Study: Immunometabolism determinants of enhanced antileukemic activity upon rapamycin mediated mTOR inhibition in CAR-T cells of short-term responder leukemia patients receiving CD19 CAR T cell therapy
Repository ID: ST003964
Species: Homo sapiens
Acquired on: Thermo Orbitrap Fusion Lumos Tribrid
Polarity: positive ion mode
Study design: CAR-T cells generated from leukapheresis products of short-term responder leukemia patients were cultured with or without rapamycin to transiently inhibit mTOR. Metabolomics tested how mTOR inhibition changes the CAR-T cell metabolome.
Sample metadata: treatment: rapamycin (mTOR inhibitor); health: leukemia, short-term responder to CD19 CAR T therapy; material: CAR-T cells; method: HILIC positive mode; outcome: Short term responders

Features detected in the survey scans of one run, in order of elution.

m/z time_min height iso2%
81.0447 9.45 6.1e5 -
220.1809 9.45 2.9e5 -
100.1121 9.45 2.9e5 -
95.0604 9.45 2.6e5 -
265.1772 9.46 1.6e6 -
206.1400 9.46 2.5e5 -
158.1176 9.47 1.2e6 -
216.1707 9.47 1.2e5 -
117.1135 9.51 3.1e5 -
216.0278 9.51 2.7e5 -
157.9746 9.52 2.3e5 -
280.9538 9.52 1.2e5 -
106.0863 9.52 8.6e5 -
175.0013 9.52 1.7e5 -
184.0030 9.52 1.4e5 -
158.0125 9.55 4.7e5 -
165.0509 9.55 4.6e5 18
154.0050 9.55 1.2e5 -
102.1277 9.57 1.1e6 -
122.0874 9.57 8.8e5 -
425.0686 9.58 1.4e5 -
106.0863 9.59 1.3e6 -
167.0796 9.59 5.5e5 -
121.0775 9.59 2.6e5 -
197.1284 9.60 2.4e5 -
431.1398 9.60 2.3e5 -
190.0750 9.61 1.7e5 -
267.0150 9.61 1.3e5 -
227.0275 9.61 1.3e5 -
537.2007 9.62 1.5e6 4
132.0525 9.62 1.5e6 -
81.0447 9.62 5.0e5 -
411.0735 9.62 4.1e5 -
94.0732 9.62 2.2e5 -
390.0944 9.62 1.3e5 -
150.0631 9.63 1.3e6 -
108.0525 9.63 1.1e6 -
92.0576 9.63 8.1e5 -
168.0863 9.63 6.3e5 -
336.0490 9.63 5.0e5 -
391.0871 9.63 3.3e5 -
120.0764 9.63 2.6e5 -
191.0897 9.63 2.4e5 -
394.1023 9.63 2.4e5 -
91.0542 9.63 2.1e5 -
559.1823 9.63 1.9e5 -
270.0381 9.63 1.4e5 -
473.2643 9.63 1.3e5 -
120.0809 9.64 1.5e6 -
211.0535 9.64 7.1e5 -
521.2231 9.64 4.1e5 -
205.0455 9.64 3.5e5 -
333.1719 9.64 3.4e5 -
103.0498 9.64 3.3e5 -
353.0861 9.64 2.4e5 -
555.1735 9.64 2.3e5 43
122.0681 9.64 2.2e5 -
454.1602 9.64 1.9e5 -
106.0732 9.64 1.5e5 -
575.1479 9.64 1.4e5 -
310.9788 9.64 1.3e5 -
389.0915 9.65 7.1e5 -
145.0842 9.65 6.1e5 -
89.0346 9.65 4.6e5 -
395.1954 9.65 3.9e5 -
247.0939 9.65 2.6e5 -
422.1954 9.65 1.7e5 -
131.0816 9.65 1.4e5 -
167.0963 9.66 8.5e5 -
122.0811 9.66 6.8e5 -
121.0883 9.66 5.1e5 -
228.0198 9.66 4.6e5 -
283.0305 9.66 3.9e5 -
393.1007 9.66 3.6e5 -
103.0542 9.66 2.4e5 -
152.0706 9.66 2.2e5 -
408.1796 9.66 2.0e5 -
144.1020 9.67 2.1e5 -
637.1257 9.67 1.6e5 -
132.1018 9.68 1.1e6 -
249.0802 9.68 2.1e5 -
167.0737 9.68 2.1e5 -
178.0862 9.68 1.5e5 -
204.0196 9.68 1.5e5 -
265.0578 9.69 8.5e5 -
413.0691 9.69 1.7e5 -
285.0260 9.69 1.7e5 -
308.1389 9.69 1.6e5 -
471.0436 9.69 1.5e5 -
250.0857 9.70 2.5e5 -
89.0346 9.71 5.6e5 -
81.0447 9.71 5.2e5 -
101.0709 9.71 4.4e5 -
144.1132 9.71 2.0e5 -
89.0710 9.71 1.6e5 -
211.1441 9.72 1.7e5 -
359.1244 9.75 2.1e5 -
140.0682 9.75 1.2e5 -
101.0710 9.76 6.9e5 -
98.0713 9.76 2.4e5 -
88.0757 9.77 2.8e5 -
136.0618 9.77 2.5e5 -
118.0817 9.77 2.2e5 -
435.1623 9.77 1.4e5 -
138.0914 9.77 1.4e5 -
430.1614 9.77 1.3e5 -
287.0397 9.78 1.5e5 -
162.9071 9.78 1.3e5 -
252.0197 9.79 6.3e5 -
83.0604 9.80 1.5e6 -
102.1277 9.80 1.1e6 -
291.0623 9.80 6.4e5 4
130.1591 9.80 4.3e5 -
100.0869 9.80 3.6e5 -
147.0765 9.80 3.2e5 -
182.0318 9.80 1.6e5 -
180.9785 9.80 1.4e5 -
280.9538 9.80 1.3e5 -
200.0231 9.81 6.3e5 -
313.0442 9.81 2.7e5 -
86.9085 9.81 2.4e5 -
241.0854 9.82 3.6e5 -
136.0618 9.82 2.1e5 -
97.0760 9.82 2.0e5 -
128.0818 9.82 1.4e5 -
125.1073 9.83 6.6e5 -
124.0869 9.83 6.0e5 -
86.9086 9.83 5.7e5 -
84.9113 9.84 1.6e6 -
112.8955 9.84 5.3e5 -
307.0363 9.84 4.7e5 -
329.0180 9.84 2.9e5 -
181.0334 9.85 5.6e5 -
344.9918 9.85 4.4e5 -
194.8549 9.85 3.7e5 -
95.0603 9.85 3.0e5 -
277.1048 9.86 1.5e5 -
122.0713 9.87 1.0e6 -
79.9897 9.87 5.2e5 -
144.0478 9.87 4.1e5 -
232.8110 9.87 3.6e5 -
164.1281 9.87 1.9e5 -
243.0014 9.88 1.3e6 15
156.0785 9.88 5.3e5 -
340.9784 9.88 1.9e5 -
376.9299 9.88 1.2e5 -
178.8735 9.89 5.4e5 -
394.9043 9.89 1.9e5 -
96.9271 9.89 1.3e5 -
79.9897 9.90 1.1e6 -
308.8499 9.90 9.2e5 -
392.9064 9.90 8.7e5 -
237.8916 9.90 3.6e5 -
220.9415 9.90 3.1e5 -
504.8035 9.90 2.7e5 -
410.8793 9.90 2.0e5 -
166.9508 9.90 1.7e5 -
472.8047 9.90 1.3e5 -
531.8258 9.90 1.2e5 -
414.8974 9.91 1.2e6 29
122.9245 9.91 1.2e6 -
514.8324 9.91 1.0e6 -
822.7780 9.91 1.0e6 -
630.8223 9.91 9.3e5 -
416.8557 9.91 8.3e5 -
612.8094 9.91 8.3e5 -
290.8839 9.91 7.6e5 -
512.8741 9.91 6.4e5 -
824.7759 9.91 5.8e5 -
516.8305 9.91 5.4e5 -
614.8074 9.91 5.2e5 -
310.8474 9.91 5.0e5 -
728.7987 9.91 4.2e5 -
83.2228 9.91 3.9e5 -
222.8997 9.91 3.8e5 -
418.8540 9.91 3.4e5 -
83.2244 9.91 2.8e5 -
178.2865 9.91 2.7e5 -
506.8015 9.91 2.3e5 -
335.8688 9.91 2.3e5 -
684.7869 9.91 2.1e5 -
314.8983 9.91 2.1e5 -
375.0982 9.91 2.0e5 -
292.8818 9.91 2.0e5 -
124.9226 9.91 1.9e5 -
322.8747 9.91 1.7e5 -
405.9660 9.91 1.6e5 -
612.8499 9.91 1.4e5 -
83.7225 9.91 1.3e5 -
140.9363 9.92 9.5e5 -
305.9909 9.92 5.3e5 -
114.8929 9.92 3.8e5 -
610.8508 9.92 2.9e5 -
490.8834 9.92 2.6e5 -
298.9866 9.92 2.6e5 -
438.9553 9.92 2.5e5 -
710.7864 9.92 2.3e5 -
501.9448 9.92 2.0e5 -
599.9217 9.92 1.9e5 -
210.0118 9.92 1.9e5 -
